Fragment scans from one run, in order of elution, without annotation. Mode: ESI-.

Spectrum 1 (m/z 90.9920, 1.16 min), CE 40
60.993 77
61.996 40
62.997 100
69.091 9
72.993 23
90.992 85

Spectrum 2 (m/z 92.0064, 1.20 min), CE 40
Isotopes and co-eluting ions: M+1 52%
60.992 16
62.997 35
65.014 100
72.993 10

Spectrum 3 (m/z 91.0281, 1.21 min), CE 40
60.992 7
61.996 2
62.997 6
72.017 2
72.993 2
88.012 4
91.028 100

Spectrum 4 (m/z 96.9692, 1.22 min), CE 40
78.958 100
79.957 34

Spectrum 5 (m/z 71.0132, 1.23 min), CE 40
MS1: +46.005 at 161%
57.438 3
61.853 4
64.478 3
68.754 3
71.013 100

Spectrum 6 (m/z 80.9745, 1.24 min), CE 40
51.281 100
56.283 92

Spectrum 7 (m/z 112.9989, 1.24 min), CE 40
68.995 100

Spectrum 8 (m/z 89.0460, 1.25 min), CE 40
60.992 100
71.013 12
87.008 8

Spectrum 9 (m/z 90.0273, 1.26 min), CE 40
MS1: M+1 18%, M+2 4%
60.992 100
61.996 7
71.013 8
87.008 4
90.028 25

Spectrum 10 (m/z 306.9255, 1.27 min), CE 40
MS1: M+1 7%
90.971 29
96.960 2
142.967 4
144.946 100
144.982 4
160.977 3
162.993 8
216.931 11
216.966 4
232.999 2

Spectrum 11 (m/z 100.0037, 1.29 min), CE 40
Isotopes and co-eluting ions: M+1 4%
72.993 100
100.004 9

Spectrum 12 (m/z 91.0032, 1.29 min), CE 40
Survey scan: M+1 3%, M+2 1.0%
60.993 81
61.996 36
62.997 100
72.993 19

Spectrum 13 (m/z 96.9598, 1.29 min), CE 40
78.958 9
79.957 4
96.960 100

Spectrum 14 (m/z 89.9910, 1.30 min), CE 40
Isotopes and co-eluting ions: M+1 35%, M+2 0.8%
60.992 100
61.996 5
89.991 5

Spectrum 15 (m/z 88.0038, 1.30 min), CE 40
60.993 100
64.305 4
69.655 4
73.851 4

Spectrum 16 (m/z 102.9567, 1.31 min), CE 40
55.475 3
59.013 100
67.948 3
70.211 2
75.009 3

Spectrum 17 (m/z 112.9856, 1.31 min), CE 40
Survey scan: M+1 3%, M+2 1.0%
68.995 100
112.986 3

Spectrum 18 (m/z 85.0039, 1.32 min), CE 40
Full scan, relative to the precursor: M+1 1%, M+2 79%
55.901 1
57.993 6
85.004 100

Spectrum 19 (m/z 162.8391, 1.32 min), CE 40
72.993 3
100.988 3
118.993 12
162.839 100

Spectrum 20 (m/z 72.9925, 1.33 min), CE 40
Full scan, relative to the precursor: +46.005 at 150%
50.995 1
59.270 1
69.785 1
72.993 100

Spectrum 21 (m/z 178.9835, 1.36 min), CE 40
59.013 22
60.992 28
63.962 12
71.013 14
73.011 3
74.007 3
79.957 7
85.029 2
88.988 100
89.024 6
90.998 13
96.989 7
122.959 2
134.968 15
134.988 9
135.005 3
150.954 2

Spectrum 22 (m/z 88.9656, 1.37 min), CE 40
60.992 100

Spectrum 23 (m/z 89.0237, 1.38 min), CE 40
60.992 100
89.024 13

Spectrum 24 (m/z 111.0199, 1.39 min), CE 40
103.376 3
111.020 100

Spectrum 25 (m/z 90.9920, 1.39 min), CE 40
60.992 88
61.996 65
62.997 91
72.993 63
90.992 100

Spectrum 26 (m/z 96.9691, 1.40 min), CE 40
78.958 100
79.957 51

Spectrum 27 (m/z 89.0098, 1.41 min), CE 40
60.992 100

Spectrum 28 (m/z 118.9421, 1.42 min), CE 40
50.935 2
59.013 4
72.993 100
74.024 3
75.008 81
95.952 21
98.125 2
100.988 10
118.943 53

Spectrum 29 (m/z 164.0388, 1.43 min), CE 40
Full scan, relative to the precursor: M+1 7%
63.962 7
76.970 3
78.959 8
79.957 5
96.960 100
96.969 13
100.041 7
108.937 8
136.932 29
164.040 4

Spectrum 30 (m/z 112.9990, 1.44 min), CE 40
68.995 100

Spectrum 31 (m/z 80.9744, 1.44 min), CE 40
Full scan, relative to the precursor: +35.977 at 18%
56.365 93
56.890 98
73.449 100
75.170 94

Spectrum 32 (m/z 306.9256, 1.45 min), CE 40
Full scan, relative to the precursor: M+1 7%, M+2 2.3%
90.971 31
144.946 100
216.931 12

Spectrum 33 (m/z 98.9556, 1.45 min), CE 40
55.018 1
71.013 1
72.993 18
78.959 1
80.963 1
81.953 4
98.956 100

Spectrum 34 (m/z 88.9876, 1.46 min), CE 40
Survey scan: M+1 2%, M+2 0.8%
60.992 100
88.988 65

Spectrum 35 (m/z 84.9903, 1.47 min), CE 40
55.070 9
57.993 100

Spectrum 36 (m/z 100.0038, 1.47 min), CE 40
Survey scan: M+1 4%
72.993 100
100.004 11

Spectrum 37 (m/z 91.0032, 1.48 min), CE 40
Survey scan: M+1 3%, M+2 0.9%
60.993 100
61.996 26
62.997 83
72.993 22

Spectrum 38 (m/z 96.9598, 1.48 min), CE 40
78.958 8
79.957 4
96.960 100

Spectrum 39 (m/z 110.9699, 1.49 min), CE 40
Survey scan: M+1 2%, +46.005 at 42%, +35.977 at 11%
58.007 100
74.916 93

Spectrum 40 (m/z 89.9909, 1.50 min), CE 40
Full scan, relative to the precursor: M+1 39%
60.992 100
61.996 4
89.991 4

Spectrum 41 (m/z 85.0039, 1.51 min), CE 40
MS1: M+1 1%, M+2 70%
57.993 5
64.970 1
85.004 100

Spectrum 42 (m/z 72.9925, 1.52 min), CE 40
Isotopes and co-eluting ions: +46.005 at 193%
70.941 2
72.993 100

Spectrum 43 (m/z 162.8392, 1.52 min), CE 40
59.013 4
72.993 5
100.988 4
118.993 14
148.977 4
162.839 100

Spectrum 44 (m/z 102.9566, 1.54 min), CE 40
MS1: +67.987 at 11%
58.983 2
59.013 100
63.018 2
75.009 3

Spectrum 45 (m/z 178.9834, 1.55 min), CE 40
59.013 16
60.992 28
71.013 11
88.988 100
89.024 5
90.998 9
96.989 2
134.968 14
134.988 9
150.955 3

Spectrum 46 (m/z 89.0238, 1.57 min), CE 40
60.992 100
89.024 8

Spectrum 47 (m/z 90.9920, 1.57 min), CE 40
60.992 84
61.996 61
62.997 88
72.993 56
81.936 13
90.992 100

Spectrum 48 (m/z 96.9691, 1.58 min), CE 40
78.958 100
79.957 73

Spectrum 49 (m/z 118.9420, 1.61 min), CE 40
72.993 100
74.024 2
75.008 84
95.952 25
100.988 11
118.942 54

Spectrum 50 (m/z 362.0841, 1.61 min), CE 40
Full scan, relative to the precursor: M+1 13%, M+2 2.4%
60.992 21
88.988 100

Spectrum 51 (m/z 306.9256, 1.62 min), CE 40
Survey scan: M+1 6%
90.971 29
144.946 100
216.931 14

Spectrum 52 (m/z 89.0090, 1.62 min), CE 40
60.992 100

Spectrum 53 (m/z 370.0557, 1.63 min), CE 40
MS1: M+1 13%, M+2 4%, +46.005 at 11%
96.960 100

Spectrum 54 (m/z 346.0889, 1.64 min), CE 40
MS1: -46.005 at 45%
70.030 100
165.063 84
178.034 87
186.157 80

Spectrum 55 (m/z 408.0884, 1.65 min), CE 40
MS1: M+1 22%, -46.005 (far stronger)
70.898 81
74.049 89
125.100 100
174.893 91
192.226 98
275.262 91

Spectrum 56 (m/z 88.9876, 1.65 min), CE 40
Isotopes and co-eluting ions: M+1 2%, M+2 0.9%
60.992 100
88.988 67

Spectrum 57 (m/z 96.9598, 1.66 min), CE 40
78.958 4
79.957 4
96.960 100

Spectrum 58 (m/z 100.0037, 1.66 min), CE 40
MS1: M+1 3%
72.993 100
100.004 12

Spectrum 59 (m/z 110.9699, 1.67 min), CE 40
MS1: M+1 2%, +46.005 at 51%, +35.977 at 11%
55.738 52
78.464 53
89.704 50
92.086 71
110.970 100

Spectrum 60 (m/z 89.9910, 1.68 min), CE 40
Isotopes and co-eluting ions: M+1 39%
60.992 100
61.996 5
89.991 5

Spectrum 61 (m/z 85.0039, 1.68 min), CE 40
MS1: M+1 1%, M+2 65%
57.993 6
74.887 1
85.004 100

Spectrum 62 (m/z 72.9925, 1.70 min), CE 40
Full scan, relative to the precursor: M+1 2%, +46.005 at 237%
63.227 2
67.675 2
72.993 100

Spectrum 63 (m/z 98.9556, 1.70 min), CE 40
72.993 7
81.953 4
98.956 100

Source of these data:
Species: Canis lupus familiaris
Mass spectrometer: Thermo Q Exactive Orbitrap
Material: serum
Sample: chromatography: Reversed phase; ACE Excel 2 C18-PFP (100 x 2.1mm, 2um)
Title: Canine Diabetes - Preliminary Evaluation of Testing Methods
